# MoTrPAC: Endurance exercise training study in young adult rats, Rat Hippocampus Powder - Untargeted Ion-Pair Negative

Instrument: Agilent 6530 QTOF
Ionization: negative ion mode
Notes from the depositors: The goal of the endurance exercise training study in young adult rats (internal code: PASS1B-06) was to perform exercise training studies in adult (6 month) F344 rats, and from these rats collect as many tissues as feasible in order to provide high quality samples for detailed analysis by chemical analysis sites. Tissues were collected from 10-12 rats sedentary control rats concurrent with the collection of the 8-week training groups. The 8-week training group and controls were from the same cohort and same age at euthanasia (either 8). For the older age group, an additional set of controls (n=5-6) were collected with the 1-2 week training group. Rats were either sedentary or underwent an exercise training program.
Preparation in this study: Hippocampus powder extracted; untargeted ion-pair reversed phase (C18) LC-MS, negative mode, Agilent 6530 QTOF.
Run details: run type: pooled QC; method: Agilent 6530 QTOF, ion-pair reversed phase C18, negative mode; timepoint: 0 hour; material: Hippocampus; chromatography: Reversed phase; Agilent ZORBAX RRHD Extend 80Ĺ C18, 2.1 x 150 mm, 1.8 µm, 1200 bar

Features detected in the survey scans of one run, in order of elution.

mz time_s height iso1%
867.164 618 1.8e3 50
789.184 618 1.7e3 -
801.151 618 1.6e3 -
702.160 618 1.6e3 -
529.046 618 1.4e3 -
803.171 618 1.4e3 47
880.210 618 1.1e3 -
611.145 619 4.3e3 -
768.131 619 3.3e3 -
729.170 619 2.6e3 38
807.142 619 1.4e3 -
525.098 619 1.1e3 -
719.157 619 1.1e3 -
613.141 619 1.0e3 -
888.267 619 1.0e3 -
507.123 620 3.6e3 -
698.100 620 2.1e3 -
811.225 620 1.7e3 68
697.094 620 1.6e3 -
718.151 620 1.4e3 -
754.145 620 1.2e3 -
761.580 620 1.1e3 -
751.161 620 1.0e3 -
733.166 621 4.1e3 52
669.152 621 3.7e3 37
705.149 621 2.9e3 -
733.089 621 2.4e3 -
785.157 621 2.2e3 72
814.161 621 1.4e3 -
687.140 621 1.2e3 -
748.161 622 3.0e3 -
723.113 622 2.9e3 -
875.147 622 2.7e3 60
432.025 622 2.2e3 -
691.140 622 2.0e3 42
59.015 622 1.7e3 -
741.119 622 1.6e3 -
742.120 622 1.5e3 55
859.184 622 1.5e3 -
682.180 622 1.5e3 -
771.137 622 1.3e3 -
688.136 622 1.2e3 -
1009.166 622 1.1e3 -
547.135 622 1.0e3 -
347.048 623 4.5e3 -
695.104 623 4.0e3 31
667.107 623 3.8e3 34
941.213 623 2.9e3 -
752.095 623 2.8e3 46
724.114 623 2.4e3 39
963.194 623 2.2e3 47
637.122 623 2.1e3 -
548.156 623 2.0e3 -
1043.157 623 2.0e3 40
1037.176 623 2.0e3 -
1097.179 623 1.6e3 -
572.219 623 1.5e3 -
495.020 623 1.5e3 -
347.109 623 1.5e3 -
735.090 623 1.3e3 -
1058.232 623 1.2e3 78
1071.170 623 1.2e3 89
833.200 623 1.2e3 -
1060.166 623 1.2e3 -
672.140 623 1.1e3 -
844.188 623 1.1e3 -
650.146 624 4.5e3 -
96.010 624 4.3e3 -
1078.169 624 3.2e3 50
727.129 624 3.1e3 36
1075.185 624 3.0e3 -
730.117 624 3.0e3 47
643.082 624 2.9e3 -
1056.188 624 2.9e3 60
991.133 624 2.8e3 -
401.057 624 2.8e3 -
949.213 624 2.7e3 51
665.064 624 2.7e3 -
1158.137 624 2.2e3 -
1015.165 624 1.9e3 -
760.113 624 1.8e3 62
976.218 624 1.7e3 -
665.153 624 1.4e3 -
987.195 624 1.3e3 73
70.246 624 1.2e3 -
1174.135 624 1.1e3 -
846.095 624 1.1e3 -
1086.178 624 1.0e3 -
832.061 625 4.3e3 22
128.036 625 4.2e3 -
95.254 625 3.9e3 -
146.046 625 3.8e3 -
749.115 625 3.1e3 -
95.350 625 2.9e3 -
933.248 625 2.8e3 52
626.145 625 2.5e3 -
68.496 625 2.5e3 -
95.446 625 2.4e3 -
67.997 625 2.3e3 -
848.059 625 2.3e3 -
69.995 625 2.0e3 -
182.046 625 1.9e3 -
95.160 625 1.9e3 -
573.188 625 1.8e3 -
68.206 625 1.7e3 -
95.540 625 1.6e3 -
1138.223 625 1.5e3 55
226.035 625 1.5e3 -
1053.203 625 1.5e3 -
407.070 625 1.4e3 -
70.163 625 1.3e3 -
126.012 625 1.3e3 -
68.372 625 1.3e3 -
550.109 625 1.2e3 -
1180.114 625 1.2e3 -
95.637 625 1.0e3 -
628.148 625 1.0e3 -
677.146 625 1.0e3 -
68.412 626 4.2e3 -
661.126 626 2.5e3 -
70.078 626 2.1e3 -
823.155 626 1.7e3 -
69.911 626 1.6e3 -
655.155 626 1.6e3 -
97.450 626 1.4e3 -
812.152 627 3.6e3 46
695.164 627 3.3e3 -
662.131 627 2.1e3 64
1035.164 627 1.1e3 -
1136.195 628 2.8e3 50
1013.183 628 2.3e3 45
627.147 628 2.3e3 -
739.111 628 2.0e3 -
710.096 629 2.2e3 -
612.137 629 1.0e3 -
587.098 630 2.1e3 56
1150.182 630 1.8e3 67
889.097 630 1.4e3 -
847.138 630 1.1e3 -
804.109 630 1.0e3 -
695.282 631 3.3e3 44
1172.163 631 2.5e3 62
705.122 631 2.1e3 -
911.078 631 1.1e3 -
595.138 632 3.5e3 33
1194.145 632 2.8e3 32
561.992 632 2.1e3 -
985.060 632 1.6e3 -
653.234 632 1.5e3 -
693.192 632 1.3e3 -
713.258 633 4.3e3 50
991.084 633 4.0e3 55
830.191 633 3.9e3 45
445.059 633 3.8e3 31
569.027 633 3.7e3 -
782.059 633 3.5e3 28
876.112 633 2.1e3 -
1013.059 633 1.9e3 -
673.092 633 1.7e3 -
528.055 633 1.7e3 -
731.072 633 1.5e3 -
692.194 633 1.2e3 -
1007.049 633 1.2e3 -
430.113 634 4.3e3 44
61.989 634 4.1e3 -
509.140 634 2.8e3 -
795.260 634 2.1e3 37
654.004 634 1.9e3 -
874.143 634 1.9e3 -
937.151 634 1.8e3 -
804.035 634 1.5e3 -
903.113 634 1.3e3 -
1035.012 634 1.2e3 -
512.117 634 1.1e3 -
611.131 635 2.7e3 -
494.108 635 1.3e3 -
798.063 635 1.2e3 -
515.091 635 1.1e3 -
347.148 636 1.5e3 -
632.097 636 1.4e3 -
218.031 637 3.5e3 -
410.144 637 1.7e3 -
204.016 637 1.3e3 -
1086.065 637 1.2e3 -
820.047 637 1.1e3 -
645.012 638 1.6e3 -
707.969 638 1.5e3 -
665.067 638 1.2e3 -
622.991 639 2.5e3 30
686.039 639 2.1e3 53
686.142 639 1.9e3 -
909.099 639 1.6e3 -
887.115 640 3.3e3 31
543.965 640 1.4e3 -
558.065 642 3.7e3 21
533.174 642 3.0e3 25
146.966 643 3.7e3 -
497.065 643 3.7e3 -
1035.173 643 2.9e3 46
498.068 643 2.5e3 48
